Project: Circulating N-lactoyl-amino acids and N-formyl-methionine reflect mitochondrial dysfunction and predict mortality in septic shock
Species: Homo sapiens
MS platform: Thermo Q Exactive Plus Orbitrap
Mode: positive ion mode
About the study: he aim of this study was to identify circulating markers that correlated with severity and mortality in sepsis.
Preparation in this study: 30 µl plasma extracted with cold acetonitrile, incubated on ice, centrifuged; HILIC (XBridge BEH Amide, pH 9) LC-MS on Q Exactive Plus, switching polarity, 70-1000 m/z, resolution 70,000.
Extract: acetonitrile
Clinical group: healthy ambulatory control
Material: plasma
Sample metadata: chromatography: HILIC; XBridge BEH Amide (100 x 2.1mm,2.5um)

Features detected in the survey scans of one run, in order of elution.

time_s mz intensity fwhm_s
269 172.097 8.5e5 6
269 162.112 6.3e5 6
269 102.091 4.4e5 16
269 130.081 2.3e5 6
269 186.112 2.0e5 6
269 353.192 1.6e5 8
269 198.974 1.2e5 4
269 194.079 9.9e4 13
269 324.080 8.1e4 5
269 73.076 6.9e4 19
269 157.072 6.8e4 5
269 258.069 5.4e4 7
269 255.134 4.9e4 5
269 145.076 4.3e4 16
270 538.149 8.6e5 6
270 204.087 7.7e5 6
270 184.058 7.5e5 6
270 160.097 6.3e5 6
270 162.076 5.9e5 6
270 222.097 4.8e5 11
270 206.040 4.0e5 5
270 129.102 3.6e5 7
270 492.143 3.4e5 7
270 80.948 3.3e5 34
270 72.081 3.2e5 7
270 186.076 3.0e5 7
270 138.055 2.1e5 8
270 191.082 1.5e5 6
270 82.945 1.3e5 31
270 179.029 1.1e5 5
270 126.055 9.6e4 12
270 98.071 9.4e4 17
270 277.116 8.2e4 10
270 97.065 6.3e4 10
270 96.922 6.2e4 11
270 585.270 5.4e4 6
270 151.084 5.1e4 5
270 560.131 4.8e4 8
270 302.038 4.8e4 6
270 136.048 4.3e4 13
